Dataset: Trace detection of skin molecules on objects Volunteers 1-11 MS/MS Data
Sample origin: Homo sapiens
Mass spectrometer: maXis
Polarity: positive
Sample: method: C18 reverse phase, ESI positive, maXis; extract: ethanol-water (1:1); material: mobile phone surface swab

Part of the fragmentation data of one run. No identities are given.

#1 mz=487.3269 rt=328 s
top (over 50%): 487.3250
high (20 to 50%): 205.1380
mid (5 to 20%): 163.0737; 176.1280; 222.1347; 252.9779; 267.1986; 285.1870; 289.1200; 293.1652; 297.2178; 311.1298; 313.1819; 329.1450; 331.0674; 343.1134; 350.1823; 369.1932; 369.2334; 387.2102; 403.2386; 421.0925; 443.3987; 445.2601; 449.1927; 462.7485; 469.3219; 484.3363

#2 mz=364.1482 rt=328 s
top (over 50%): 101.0575; 190.0495; 227.1305; 235.1766; 321.1941; 323.1146; 330.0911; 339.9158; 341.1302; 356.7069
high (20 to 50%): 102.9497; 120.9242; 192.8758; 195.9511; 201.1440; 201.1637; 239.1337; 249.1082; 261.1569; 279.1601; 323.9553; 325.1879; 359.1376; 362.1782
mid (5 to 20%): 161.0734; 332.3279

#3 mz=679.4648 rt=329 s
top (over 50%): 679.4560
mid (5 to 20%): 149.0904; 177.1270; 184.0706; 204.2245; 263.8119; 282.1219; 293.1718; 293.8566; 311.1422; 314.7217; 326.2753; 337.0933; 353.1322; 356.1435; 365.1499; 385.1151; 390.2765; 440.1128; 462.2777; 474.2722; 492.1174; 511.5959; 518.6965; 547.7327; 609.0089; 619.3917; 675.8683

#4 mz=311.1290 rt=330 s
top (over 50%): 142.9390
high (20 to 50%): 97.9960; 143.9436; 157.0974; 160.9560; 161.0910; 193.1189; 239.1706; 255.1843; 260.7746; 268.2725; 290.3252; 295.2234; 295.2438; 309.1299; 309.1882
mid (5 to 20%): 96.9494; 149.0589; 165.0556; 207.1683; 251.2126; 264.9406; 271.2778; 278.2204; 291.1967; 293.2128; 295.2363; 300.9807

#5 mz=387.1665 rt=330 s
top (over 50%): 341.1309
high (20 to 50%): 112.9632; 120.9308; 124.1185; 136.9237; 139.1147; 156.9329; 190.9553; 191.1725; 201.1536; 202.1579; 205.0155; 214.1829; 219.0567; 243.1673; 245.1368; 305.1112; 317.2816; 323.1273; 324.1235; 350.8786; 359.1445; 364.1433; 367.2754; 369.2219; 377.1431; 382.1664; 383.1639

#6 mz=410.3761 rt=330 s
top (over 50%): 410.3749
high (20 to 50%): 93.0666; 141.0945; 144.9955; 182.1518; 234.1255; 274.0233; 277.2294; 278.2072; 341.1306; 348.3351; 363.7316; 366.3688; 366.8715; 367.3745; 376.3186; 389.1991; 393.3491; 397.1432
mid (5 to 20%): 113.0224; 121.9785; 167.1446; 176.0594; 278.2540; 330.1019; 347.1407; 396.2124; 403.4063

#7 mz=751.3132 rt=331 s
top (over 50%): 437.1945
high (20 to 50%): 337.1021; 438.1998
mid (5 to 20%): 92.0563; 244.0955; 260.0877; 265.1576; 303.1149; 312.9039; 338.1068; 387.2024; 436.2496; 453.2061; 467.2990; 513.3026; 528.4172; 560.8954; 563.3711; 574.2285; 597.2015; 606.1732; 609.3111; 654.7696; 726.8785; 730.8626; 732.3743; 742.8695; 747.3049

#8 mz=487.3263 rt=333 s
top (over 50%): 184.0954; 487.3239
high (20 to 50%): 97.0671; 99.0821; 107.0825; 113.0713; 117.0929; 136.9279; 141.0901; 163.0562; 218.0574; 219.1395; 250.1834; 269.1631; 273.1389; 288.1948; 295.0075; 312.9116; 333.1667; 370.0027; 374.2190; 399.1482; 421.1056; 422.2206; 455.3478; 460.3695; 468.8059; 485.3783

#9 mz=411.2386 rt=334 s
top (over 50%): 119.0817; 411.2368
high (20 to 50%): 99.0841; 100.0724; 125.1335; 137.1352; 169.0480; 178.0818; 191.1730; 206.1624; 218.9042; 218.9248; 287.0615; 313.1510; 315.3087; 327.1642; 337.1209; 339.1470; 342.2711; 348.3210; 354.9295; 364.2296; 376.3190; 382.9104; 390.9380; 391.1150; 392.2802; 393.3247

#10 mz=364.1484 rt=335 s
top (over 50%): 85.0341; 321.1454
high (20 to 50%): 113.0924; 121.0995; 165.0892; 167.0808; 169.1256; 185.0195; 221.0871; 230.1112; 232.0795; 232.8315; 265.1420; 277.2169; 283.2262; 287.2031; 319.2339; 323.1047; 323.1404; 331.7380; 332.2925; 341.1204; 344.2204; 345.2469; 346.2787; 348.8966; 358.0990
mid (5 to 20%): 322.1508

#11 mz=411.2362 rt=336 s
top (over 50%): 411.2319
high (20 to 50%): 149.0592; 150.0296; 167.0421; 171.1237; 173.0327; 176.1574; 196.1687; 209.0681; 211.0975; 219.9823; 245.1380; 283.0854; 289.0597; 299.1622; 323.1831; 331.7125; 358.3171; 361.1878; 366.9026; 367.3714; 369.6660; 373.2125; 373.2615; 377.3341; 399.2315; 403.6987; 409.2477

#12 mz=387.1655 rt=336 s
top (over 50%): 245.1385; 341.1370; 355.7166; 385.1641
high (20 to 50%): 95.0826; 114.0589; 149.1248; 154.9327; 193.1248; 201.0597; 201.1471; 215.1333; 250.0921; 255.0863; 257.1903; 297.1360; 299.1450; 321.3337; 325.2100; 352.1657; 364.0624; 370.3393; 371.2361; 371.2661; 372.2440; 382.1671; 385.2463; 385.3815

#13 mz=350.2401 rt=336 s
top (over 50%): 140.0378
high (20 to 50%): 109.0014; 128.0784; 141.0408; 145.0484; 197.0527; 210.1046; 220.2154; 231.2438; 237.2219; 259.0852; 268.2599; 269.2707; 292.1721; 293.2065; 294.9152; 307.2520; 327.2144; 332.1002; 345.2504; 350.2369
mid (5 to 20%): 119.9335; 247.2069; 273.0304; 311.1252; 320.8989

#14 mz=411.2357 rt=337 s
top (over 50%): 411.2401
high (20 to 50%): 95.0825; 99.0799; 166.0973; 171.1176; 173.0980; 175.1134; 179.0861; 185.1355; 198.9948; 203.1773; 211.0886; 245.1844; 259.1874; 263.1246; 267.1272; 299.1968; 301.1914; 317.1685; 321.3155; 329.2462; 360.2091; 364.1454; 365.2773; 367.3672; 373.2227; 381.1603; 409.3015

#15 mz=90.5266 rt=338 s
top (over 50%): 79.0181; 88.0225
high (20 to 50%): 88.5242; 90.5246
mid (5 to 20%): 81.5202

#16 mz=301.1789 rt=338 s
top (over 50%): 301.1787
high (20 to 50%): 88.0757; 99.0897; 106.0500; 117.0689; 120.1053; 147.0864; 226.2110; 227.1303; 236.2145; 237.0375; 238.2086; 240.2296; 248.0825; 255.2826; 256.0586; 257.1003; 261.0249; 265.2124; 271.2677; 282.2621; 287.3268; 297.8899; 299.0582; 299.1283; 299.1510; 299.2585
mid (5 to 20%): 254.0638

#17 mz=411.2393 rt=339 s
top (over 50%): 411.2342
high (20 to 50%): 107.0909; 119.0874; 141.1180; 155.1019; 185.9642; 195.0388; 212.0979; 221.1958; 222.9652; 249.0138; 254.1811; 263.1338; 271.1072; 287.0706; 293.2125; 323.1643; 333.1511; 333.3290; 339.9008; 340.3409; 341.6852; 343.1249; 371.2038; 376.3227; 388.2163; 394.2390; 394.3323

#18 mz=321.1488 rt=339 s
top (over 50%): 93.0665; 101.0694; 127.0133; 133.1052; 153.1513; 183.1731; 209.0486; 258.0803; 277.2457; 287.1596; 287.1920; 300.0530; 319.2363
high (20 to 50%): 147.1129; 231.1797; 259.2318; 269.1819; 301.1633

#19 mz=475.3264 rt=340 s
top (over 50%): 475.3198
high (20 to 50%): 95.0513; 133.0984; 135.0004; 160.1256; 192.0644; 211.1519; 227.1393; 227.1723; 277.1795; 278.1771; 284.0660; 306.2758; 315.1240; 343.1868; 349.1964; 367.1646; 371.8172; 372.1701; 413.2926; 418.1466; 446.2129; 451.1503; 455.3210; 455.4228; 467.8577; 468.2621; 473.3414

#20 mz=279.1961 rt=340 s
top (over 50%): 219.1742
high (20 to 50%): 153.0923; 185.1299; 220.1824; 221.2224; 225.1683; 237.1263; 263.2113; 270.8977
mid (5 to 20%): 271.2678

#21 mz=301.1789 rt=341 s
top (over 50%): 100.0781; 125.0997; 133.0387; 168.1540; 222.2116; 236.1137; 240.2297; 282.2221; 282.2555; 290.1454; 298.0960; 301.1776
high (20 to 50%): 119.0875; 183.1167; 194.9139; 200.9944; 212.2409; 226.2201; 227.2293; 253.2024; 260.9254; 286.7305; 299.2063

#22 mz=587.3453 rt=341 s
top (over 50%): 415.2269; 570.3389
high (20 to 50%): 121.0970; 127.0739; 153.0628; 227.1214; 243.1796; 261.0636; 297.1490; 325.0657; 333.1529; 348.2086; 388.2125; 395.1875; 397.2242; 399.2361; 400.2286; 411.7900; 415.2435; 431.2126; 474.2506; 505.3084; 515.9507; 519.9656; 550.3424; 551.3661; 564.1452; 569.4389

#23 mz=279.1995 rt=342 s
top (over 50%): 219.1722; 262.1927
high (20 to 50%): 95.0843; 133.1076; 135.1137; 149.0249; 161.1490; 177.0582; 181.0983; 195.9176; 200.1522; 203.1742; 213.1682; 213.9180; 219.1213; 220.1677; 221.1752; 233.9367; 234.0402; 234.0919; 243.1826; 245.1530; 245.2371; 247.0906; 254.9714; 263.0468; 269.0939; 277.2160

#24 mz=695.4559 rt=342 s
top (over 50%): 693.3928; 695.4476
high (20 to 50%): 201.1156; 220.1234; 226.9506; 235.7868; 249.1269; 267.1399; 284.1734; 333.1694; 351.1840; 355.2882; 392.1962; 394.2194; 425.7660; 450.2722; 475.2690; 488.2953; 511.2901; 528.3530; 537.7478; 557.7672; 594.8657; 632.7983; 661.7037; 662.4611; 680.3483; 689.7861

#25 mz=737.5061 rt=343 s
top (over 50%): 737.5020
mid (5 to 20%): 201.1183; 261.1213; 289.1096; 296.1794; 315.2122; 321.8749; 323.0928; 325.1409; 327.2386; 337.2037; 354.2130; 365.1437; 372.1662; 421.2431; 436.8309; 496.7076; 518.3068; 549.8430; 620.2629; 660.3535; 693.4365; 712.3129; 722.4202; 723.4929; 735.1859; 735.4717; 735.5472

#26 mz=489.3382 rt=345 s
top (over 50%): 97.0277; 151.1153; 154.9361; 179.1099; 193.0829; 219.0448; 247.1813; 259.1583; 269.1885; 305.0763; 306.1298; 327.0949; 341.0937; 365.1591; 371.2231; 401.1722; 419.1874; 442.4191; 487.2938; 487.3584
high (20 to 50%): 137.0905; 191.1450; 236.9948; 305.1998; 383.1580; 403.7298; 442.1974; 451.0914

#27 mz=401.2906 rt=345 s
top (over 50%): 401.2869
high (20 to 50%): 304.9408
mid (5 to 20%): 155.0846; 156.1117; 165.0376; 204.9727; 209.0532; 215.1736; 227.0644; 239.0505; 241.0597; 269.1689; 272.2022; 282.2751; 287.1617; 288.3290; 289.1638; 291.2000; 292.2122; 293.1615; 326.3220; 333.7578; 351.1552; 359.2354; 378.1952; 390.2175; 399.2045; 399.3458

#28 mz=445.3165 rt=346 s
top (over 50%): 445.3125
high (20 to 50%): 197.0690; 410.3262
mid (5 to 20%): 101.0554; 232.1333; 243.2354; 256.1191; 261.1471; 296.0666; 307.1676; 325.9628; 333.2057; 334.1285; 351.1527; 355.1495; 369.1720; 374.1680; 380.1703; 388.3144; 403.1784; 405.1749; 414.3000; 421.7822; 430.3334; 434.8630; 435.2529; 439.7249; 443.2142

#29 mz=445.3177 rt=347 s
top (over 50%): 445.3144
mid (5 to 20%): 99.0382; 120.0552; 137.0672; 166.0971; 177.1112; 180.1494; 183.1247; 190.9607; 201.1297; 222.9920; 229.1160; 249.3027; 335.2055; 346.6627; 355.1383; 358.6966; 359.1374; 360.2275; 407.2420; 412.6945; 420.2397; 423.3154; 429.3067; 430.3045; 433.7191; 443.3253; 443.3733

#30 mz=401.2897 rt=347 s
top (over 50%): 401.2891
high (20 to 50%): 245.1249; 296.2948
mid (5 to 20%): 83.0828; 170.1483; 189.1073; 200.1719; 215.0627; 231.0679; 232.1212; 259.1454; 264.9340; 273.0724; 273.1152; 273.1678; 277.2094; 283.2733; 290.8777; 297.3051; 299.1890; 313.0727; 327.1776; 345.2607; 355.1472; 356.1435; 384.9590; 399.2027; 399.2405

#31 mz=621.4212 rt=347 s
top (over 50%): 621.4172
mid (5 to 20%): 110.1295; 121.0970; 135.0513; 228.0815; 228.8632; 237.1448; 267.1432; 289.0015; 303.1964; 325.1446; 338.2728; 357.1609; 369.1452; 383.7620; 399.2107; 413.3938; 474.7098; 477.8784; 486.0696; 513.3203; 532.7645; 535.2648; 543.9318; 609.8264; 611.3105; 619.3670; 619.4139

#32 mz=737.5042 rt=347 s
top (over 50%): 737.5043
high (20 to 50%): 125.0997; 327.0086
mid (5 to 20%): 87.0429; 168.1102; 181.0475; 196.0568; 226.9566; 231.1163; 262.1605; 275.1007; 293.2126; 325.1195; 349.2374; 355.1720; 368.2134; 387.2530; 410.6849; 440.8976; 454.2141; 511.3305; 517.8182; 554.9290; 560.2783; 655.3495; 705.3079; 708.9518; 733.5639

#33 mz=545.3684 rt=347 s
top (over 50%): 545.3643
mid (5 to 20%): 103.0747; 141.0897; 177.1218; 203.1033; 267.0814; 278.2169; 312.0986; 313.9988; 327.1704; 329.2100; 361.1718; 362.6626; 367.1418; 375.2267; 385.2478; 402.2564; 403.1704; 421.1739; 429.2696; 434.7137; 447.2639; 467.1482; 485.3244; 542.3331; 542.5967; 542.8235; 543.3137

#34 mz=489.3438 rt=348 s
top (over 50%): 489.3377
mid (5 to 20%): 153.0874; 204.0626; 284.2204; 315.1172; 327.1490; 339.2303; 344.0608; 348.1827; 356.2037; 357.0525; 365.1402; 367.1407; 375.1960; 401.1723; 402.1569; 406.4919; 418.1387; 419.1805; 427.1708; 428.8537; 437.1805; 442.1962; 449.1378; 482.9134; 486.7321; 487.2798; 487.3047

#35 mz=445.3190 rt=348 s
top (over 50%): 149.1002; 162.1403; 184.0491; 187.0998; 207.1053; 219.0184; 219.1037; 226.9566; 257.1707; 283.0749; 301.1394; 311.1543; 325.2882; 335.2202; 369.1530; 374.1605; 398.2220; 399.1671; 399.2227; 403.2425; 408.7406; 410.2901; 411.2333; 436.2121; 442.1933; 442.9590; 443.2592; 443.3609

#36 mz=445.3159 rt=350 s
top (over 50%): 445.3109
mid (5 to 20%): 95.0436; 136.0771; 156.9902; 188.1159; 197.0216; 223.1138; 240.8992; 269.1918; 276.7990; 291.0236; 306.0358; 311.2104; 317.1504; 318.2174; 330.3294; 357.1652; 373.2069; 384.1517; 385.1659; 401.3396; 408.1657; 422.2726; 426.2874; 437.1804; 443.2184; 443.2854; 443.3307

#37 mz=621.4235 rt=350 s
top (over 50%): 621.4189
mid (5 to 20%): 141.0992; 173.1056; 243.1207; 249.1112; 255.1366; 288.1974; 292.8246; 305.8341; 307.9839; 323.8477; 325.1411; 333.1477; 354.2057; 427.1830; 440.1838; 466.2847; 467.1870; 535.2833; 544.8089; 561.3569; 574.2997; 579.2578; 586.6479; 598.3343; 603.7172; 618.0413; 619.2681

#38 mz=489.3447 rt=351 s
top (over 50%): 489.3379
high (20 to 50%): 442.1853
mid (5 to 20%): 111.0772; 170.0992; 203.1801; 213.1510; 215.1476; 241.1402; 258.1765; 307.1541; 308.1308; 327.1924; 335.2168; 353.8281; 381.2030; 383.1588; 384.1716; 401.2523; 403.1641; 417.2407; 419.1907; 420.1817; 426.1482; 437.2017; 439.8463; 469.3092; 487.2959; 487.8213

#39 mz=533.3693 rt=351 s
top (over 50%): 533.3639
mid (5 to 20%): 99.1136; 135.0029; 189.0966; 205.1922; 217.1300; 234.0830; 245.1470; 261.1185; 297.2557; 307.1505; 332.8795; 359.2585; 420.1750; 453.1895; 462.8172; 470.1023; 471.2587; 475.3129; 480.2732; 483.0231; 491.2184; 504.3036; 510.6028; 512.2130; 513.4291; 524.2016; 530.3397

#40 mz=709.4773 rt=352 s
top (over 50%): 709.4698
high (20 to 50%): 594.0033
mid (5 to 20%): 183.1034; 197.0944; 211.1435; 217.1945; 218.8537; 222.1437; 288.9241; 291.0849; 323.2006; 326.1787; 351.2104; 355.1537; 357.1503; 359.1868; 371.1699; 417.2732; 535.3391; 542.8337; 575.2778; 582.0764; 598.8312; 640.2706; 652.4158; 669.4626; 695.4188; 706.9524

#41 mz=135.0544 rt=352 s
top (over 50%): 135.0530
mid (5 to 20%): 91.1369

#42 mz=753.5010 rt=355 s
top (over 50%): 753.4968
high (20 to 50%): 95.0844; 176.1122; 203.1149; 207.1168; 316.2339; 349.1782; 422.3424; 425.1058; 439.1499; 454.3077; 486.1665; 734.8795
mid (5 to 20%): 227.1935; 339.2305; 351.1283; 355.2773; 379.1902; 392.1296; 415.2280; 421.1946; 439.2958; 535.2836; 567.3341; 595.3514; 636.2657; 701.4316; 751.4279

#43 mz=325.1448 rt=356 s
top (over 50%): 155.1419; 157.0827; 163.1501; 167.1089; 169.0867; 175.0241; 195.0948; 205.0129; 205.0606; 233.0428; 243.2110; 251.3076; 252.0718; 265.1677; 267.2671; 271.2455; 279.1172; 280.1017; 289.2185; 297.2010; 301.1054; 306.1547; 308.2742; 309.2143; 321.2622; 323.0006; 323.2154; 325.1422

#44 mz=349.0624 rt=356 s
top (over 50%): 289.1552; 347.1253; 347.2172
high (20 to 50%): 119.0877; 119.9400; 199.0230; 217.1946; 221.0779; 223.1023; 236.8910; 240.1254; 249.0739; 260.1393; 261.0672; 281.6916; 287.1858; 303.2488; 306.1512; 314.1933; 317.0482; 321.1374; 329.0624; 330.2360; 331.1365; 331.2053; 339.7145; 342.1713; 347.2894

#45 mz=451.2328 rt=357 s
top (over 50%): 451.2298
high (20 to 50%): 141.0214; 181.0826; 393.7029; 405.1635; 441.2492; 448.7339
mid (5 to 20%): 145.0986; 180.9943; 211.0916; 229.0411; 240.9520; 241.0755; 265.0186; 307.1856; 317.2714; 327.1854; 339.2601; 357.1432; 375.3121; 391.1145; 416.2340; 426.0992; 428.1722; 429.1698; 445.2900; 449.2522; 449.3408

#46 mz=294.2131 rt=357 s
top (over 50%): 83.0920; 100.9496; 139.1219; 141.1254; 176.9342; 204.1538; 215.0748; 216.0325; 231.9701; 236.9461; 240.1469; 241.1960; 244.8172; 244.9541; 249.2215; 264.1484; 275.1969; 277.2132; 279.2401; 289.9291; 292.0530; 292.1924; 294.2126
high (20 to 50%): 176.0939; 181.0639; 187.1463; 222.8647
mid (5 to 20%): 244.9915

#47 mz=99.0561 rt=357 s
top (over 50%): 99.0544
high (20 to 50%): 77.1261

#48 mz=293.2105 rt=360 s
top (over 50%): 155.1120; 293.2084
high (20 to 50%): 92.9841; 107.0828; 148.0699; 151.0891; 170.0135; 200.9550; 235.2101; 243.1362; 257.9687; 275.1966; 291.1866
mid (5 to 20%): 270.7212

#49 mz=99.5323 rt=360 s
top (over 50%): 79.0151; 97.0262

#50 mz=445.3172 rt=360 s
top (over 50%): 119.0854; 161.1264; 167.1086; 173.1240; 193.0747; 208.1341; 209.0188; 209.8679; 216.1287; 224.0834; 255.1621; 257.2600; 283.1619; 287.0237; 291.1764; 331.2121; 351.8590; 379.1746; 380.3528; 383.7466; 389.2244; 399.7316; 401.1604; 410.7576; 420.2236; 422.2196; 427.2366; 442.1975

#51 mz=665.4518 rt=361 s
top (over 50%): 665.4424
high (20 to 50%): 663.4169
mid (5 to 20%): 90.9756; 124.0809; 203.1886; 262.1383; 278.1310; 279.1901; 288.2044; 323.1970; 325.3172; 334.6744; 335.1549; 371.1678; 393.1780; 399.1779; 407.1743; 420.3666; 463.3137; 467.3164; 493.2879; 522.2318; 547.6216; 557.3029; 608.2908; 621.1113; 625.3117; 663.3807
